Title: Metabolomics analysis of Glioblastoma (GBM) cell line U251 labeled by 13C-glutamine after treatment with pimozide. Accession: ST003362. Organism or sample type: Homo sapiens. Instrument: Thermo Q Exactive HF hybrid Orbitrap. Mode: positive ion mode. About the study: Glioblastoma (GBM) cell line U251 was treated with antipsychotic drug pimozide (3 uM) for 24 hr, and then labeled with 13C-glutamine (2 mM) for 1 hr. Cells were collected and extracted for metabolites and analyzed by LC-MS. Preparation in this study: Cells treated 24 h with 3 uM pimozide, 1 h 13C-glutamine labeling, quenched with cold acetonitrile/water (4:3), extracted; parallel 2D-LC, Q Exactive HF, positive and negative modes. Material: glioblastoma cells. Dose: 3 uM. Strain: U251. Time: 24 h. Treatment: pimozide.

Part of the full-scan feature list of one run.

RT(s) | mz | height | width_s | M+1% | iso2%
396 | 318.718 | 3.6e5 | 2 | - | -
396 | 594.917 | 2.8e5 | 2 | - | -
396 | 381.906 | 2.7e5 | 2 | - | -
396 | 394.649 | 2.6e5 | 2 | - | -
396 | 396.646 | 2.5e5 | 2 | - | -
396 | 753.921 | 2.3e5 | 2 | - | -
396 | 472.575 | 1.9e5 | 1 | - | -
396 | 585.449 | 1.8e5 | 1 | 50 | -
396 | 248.781 | 1.8e5 | 2 | - | -
396 | 119.049 | 6.0e5 | 4 | - | -
396 | 246.784 | 4.1e5 | 2 | - | -
396 | 244.787 | 3.6e5 | 1 | - | -
396 | 748.929 | 2.3e5 | 3 | - | -
396 | 583.453 | 1.9e5 | 1 | - | -
396 | 584.452 | 1.8e5 | 3 | - | -
396 | 737.988 | 1.3e6 | 2 | - | -
396 | 729.999 | 1.1e6 | 2 | 8 | -
396 | 170.854 | 6.0e5 | 2 | - | -
396 | 172.851 | 4.8e5 | 2 | - | -
396 | 358.979 | 4.0e5 | 2 | - | -
396 | 103.050 | 3.3e5 | 1 | - | -
396 | 761.872 | 2.7e5 | 1 | - | -
396 | 757.875 | 2.2e5 | 1 | - | -
396 | 741.981 | 1.9e5 | 1 | - | -
396 | 763.870 | 1.7e5 | 1 | - | -
396 | 166.107 | 1.7e5 | 1 | - | -
396 | 739.985 | 5.4e5 | 3 | - | -
396 | 759.871 | 3.3e5 | 1 | - | -
396 | 728.002 | 2.7e5 | 2 | - | -
396 | 356.982 | 1.9e5 | 2 | - | -
396 | 304.742 | 1.8e5 | 1 | - | -
397 | 738.946 | 5.2e5 | 1 | - | -
397 | 740.944 | 4.3e5 | 1 | - | -
397 | 736.947 | 4.1e5 | 1 | - | -
397 | 742.943 | 2.5e5 | 1 | - | -
397 | 734.949 | 1.7e5 | 1 | - | -
397 | 177.043 | 2.7e5 | 2 | - | -
397 | 179.040 | 2.6e5 | 2 | - | -
397 | 203.223 | 2.2e5 | 2 | - | -
397 | 719.054 | 7.4e5 | 3 | - | -
397 | 336.052 | 4.1e5 | 2 | - | -
397 | 497.059 | 2.5e5 | 2 | - | -
397 | 501.054 | 2.3e5 | 2 | - | -
397 | 660.062 | 2.3e5 | 2 | - | -
397 | 721.050 | 2.2e5 | 2 | - | -
397 | 658.065 | 2.0e5 | 2 | - | -
397 | 393.050 | 1.8e5 | 2 | - | -
398 | 499.057 | 3.0e5 | 2 | - | -
398 | 448.050 | 2.9e5 | 2 | - | -
398 | 285.046 | 2.2e5 | 2 | - | -
398 | 446.053 | 4.7e5 | 2 | - | -
398 | 181.999 | 1.6e5 | 2 | - | -
398 | 140.903 | 5.7e5 | 2 | - | -
398 | 707.073 | 4.5e5 | 2 | 8 | -
398 | 724.011 | 3.7e5 | 2 | - | -
398 | 504.012 | 2.4e5 | 2 | - | -
398 | 506.009 | 2.0e5 | 2 | - | -
398 | 663.019 | 1.8e5 | 2 | - | -
398 | 287.043 | 1.7e5 | 2 | - | -
398 | 722.013 | 9.0e5 | 2 | - | -
398 | 444.056 | 4.3e5 | 2 | - | -
398 | 665.016 | 1.8e5 | 2 | - | -
398 | 138.906 | 8.7e5 | 2 | - | -
398 | 338.049 | 8.7e5 | 2 | - | -
398 | 714.017 | 8.1e5 | 2 | - | -
398 | 343.005 | 7.4e5 | 2 | - | -
398 | 340.046 | 7.1e5 | 2 | - | -
398 | 345.002 | 6.3e5 | 2 | - | -
398 | 722.973 | 6.2e5 | 2 | - | -
398 | 720.976 | 5.0e5 | 2 | - | -
398 | 724.971 | 4.8e5 | 2 | - | -
398 | 341.008 | 3.7e5 | 2 | - | -
398 | 256.820 | 3.7e5 | 2 | - | -
398 | 198.862 | 3.7e5 | 2 | - | -
398 | 347.960 | 3.5e5 | 2 | - | -
398 | 196.865 | 3.3e5 | 2 | - | -
398 | 726.969 | 3.0e5 | 2 | - | -
398 | 342.043 | 2.9e5 | 2 | - | -
398 | 254.823 | 2.7e5 | 2 | - | -
398 | 346.999 | 2.5e5 | 2 | - | -
398 | 290.002 | 2.3e5 | 2 | - | -
398 | 718.981 | 2.3e5 | 2 | - | -
398 | 349.957 | 2.3e5 | 2 | - | -
398 | 727.929 | 2.0e5 | 2 | - | -
398 | 391.053 | 1.9e5 | 2 | - | -
398 | 258.817 | 1.9e5 | 2 | - | -
398 | 502.015 | 1.9e5 | 2 | - | -
398 | 183.996 | 1.8e5 | 2 | - | -
398 | 345.963 | 1.8e5 | 2 | - | -
398 | 398.005 | 1.6e5 | 2 | - | -
398 | 725.934 | 1.6e5 | 2 | - | -
399 | 232.987 | 2.6e5 | 1 | - | -
399 | 123.044 | 1.1e6 | 2 | 6 | -
399 | 134.045 | 9.5e5 | 1 | - | -
399 | 98.984 | 9.5e5 | 2 | - | -
399 | 158.044 | 9.0e5 | 1 | - | -
399 | 282.279 | 7.9e5 | 1 | 20 | -
399 | 130.050 | 7.3e5 | 2 | - | -
399 | 208.081 | 6.2e5 | 1 | - | -
399 | 119.049 | 6.2e5 | 2 | - | -
399 | 204.063 | 5.0e5 | 1 | - | -
399 | 180.086 | 4.9e5 | 1 | - | -
399 | 146.027 | 4.4e5 | 2 | - | -
399 | 172.037 | 4.4e5 | 3 | - | -
399 | 135.066 | 4.3e5 | 2 | - | -
399 | 184.073 | 4.0e5 | 2 | - | -
399 | 91.054 | 3.7e5 | 2 | - | -
399 | 99.044 | 3.2e5 | 2 | - | -
399 | 144.065 | 3.0e5 | 2 | - | -
399 | 166.058 | 3.0e5 | 2 | - | -
399 | 95.049 | 2.8e5 | 2 | - | -
399 | 137.079 | 2.6e5 | 2 | - | -
399 | 149.023 | 2.2e5 | 3 | - | -
399 | 189.057 | 1.8e5 | 1 | - | -
399 | 88.039 | 1.8e5 | 1 | - | -
399 | 125.059 | 1.7e5 | 2 | - | -
399 | 376.342 | 1.6e5 | 1 | - | -
399 | 176.093 | 7.7e5 | 2 | - | -
399 | 97.065 | 6.4e5 | 2 | - | -
399 | 169.086 | 5.2e5 | 3 | 10 | -
399 | 278.159 | 4.0e5 | 2 | - | -
399 | 185.014 | 3.6e5 | 2 | - | -
399 | 352.196 | 3.5e5 | 2 | 25 | -
399 | 280.263 | 3.5e5 | 2 | 24 | -
399 | 183.101 | 3.2e5 | 2 | - | -
399 | 111.080 | 3.1e5 | 3 | - | -
399 | 262.128 | 3.1e5 | 2 | - | -
399 | 219.026 | 2.9e5 | 1 | - | -
399 | 115.075 | 2.9e5 | 2 | - | -
399 | 340.196 | 2.6e5 | 2 | - | -
399 | 101.059 | 2.5e5 | 2 | - | -
399 | 216.030 | 2.4e5 | 1 | - | -
399 | 95.085 | 2.4e5 | 2 | - | -
399 | 230.063 | 2.3e5 | 1 | - | -
399 | 277.089 | 2.2e5 | 1 | - | -
399 | 204.086 | 2.0e5 | 2 | - | -
399 | 139.075 | 2.0e5 | 2 | - | -
399 | 113.059 | 2.0e5 | 2 | - | -
399 | 414.233 | 1.9e5 | 2 | - | -
399 | 153.091 | 1.8e5 | 3 | - | -
399 | 419.314 | 1.7e5 | 2 | - | -
400 | 192.116 | 1.1e6 | 2 | - | -
400 | 188.103 | 1.0e6 | 2 | - | -
400 | 194.117 | 7.7e5 | 12 | - | -
400 | 123.080 | 7.6e5 | 3 | - | -
400 | 138.091 | 5.4e5 | 12 | - | -
400 | 336.201 | 4.0e5 | 2 | 20 | -
400 | 152.070 | 3.5e5 | 3 | - | -
400 | 204.123 | 3.1e5 | 3 | - | -
400 | 296.258 | 3.0e5 | 2 | - | -
400 | 290.159 | 2.9e5 | 2 | 22 | -
400 | 262.164 | 2.7e5 | 2 | - | -
400 | 141.091 | 2.5e5 | 2 | - | -
400 | 324.201 | 2.2e5 | 2 | 32 | -
400 | 156.102 | 2.2e5 | 2 | - | -
400 | 292.175 | 2.2e5 | 2 | - | -
400 | 109.101 | 2.1e5 | 2 | - | -
400 | 334.185 | 2.1e5 | 2 | 16 | -
400 | 109.065 | 2.1e5 | 2 | - | -
400 | 380.227 | 2.1e5 | 2 | - | -
400 | 318.190 | 2.1e5 | 2 | - | -
400 | 171.101 | 2.0e5 | 2 | - | -
400 | 227.127 | 1.9e5 | 2 | - | -
400 | 398.237 | 1.8e5 | 1 | - | -
400 | 137.096 | 1.7e5 | 2 | - | -
400 | 88.058 | 1.6e5 | 3 | - | -
400 | 266.159 | 1.6e5 | 2 | - | -
400 | 128.070 | 6.7e5 | 2 | 6 | -
400 | 114.091 | 4.0e5 | 11 | - | -
400 | 172.133 | 2.9e5 | 2 | - | -
400 | 170.117 | 2.0e5 | 2 | - | -
400 | 161.092 | 1.8e5 | 2 | - | -
400 | 188.128 | 1.8e5 | 3 | - | -
400 | 410.237 | 1.7e5 | 2 | 18 | -
400 | 146.117 | 1.7e5 | 10 | - | -
400 | 123.055 | 8.1e5 | 3 | 5 | -
400 | 161.596 | 3.4e5 | 9 | - | -
400 | 84.044 | 1.6e5 | 11 | - | -
400 | 354.211 | 1.6e5 | 2 | - | -
400 | 121.087 | 1.2e6 | 2 | - | -
400 | 192.032 | 1.1e6 | 2 | 6 | 3
400 | 136.062 | 5.3e5 | 3 | - | -
400 | 144.102 | 4.0e5 | 3 | - | -
400 | 459.186 | 4.0e5 | 2 | - | -
400 | 226.045 | 3.0e5 | 4 | - | -
400 | 460.192 | 2.4e5 | 2 | - | -
400 | 222.112 | 2.1e5 | 11 | - | -
400 | 161.099 | 2.0e5 | 9 | - | -
400 | 267.144 | 1.7e5 | 4 | - | -
400 | 129.066 | 5.9e5 | 2 | 10 | -
400 | 151.053 | 2.7e5 | 2 | - | -
400 | 171.076 | 2.0e5 | 3 | - | -
400 | 125.071 | 1.8e5 | 9 | - | -
400 | 176.992 | 5.0e5 | 4 | - | -
400 | 113.054 | 3.1e5 | 2 | - | -
400 | 102.128 | 2.5e5 | 12 | - | -
400 | 131.081 | 3.1e5 | 3 | - | -
400 | 132.077 | 2.6e5 | 2 | - | -
401 | 76.021 | 1.7e5 | 2 | - | -
401 | 160.598 | 1.1e6 | 10 | - | -
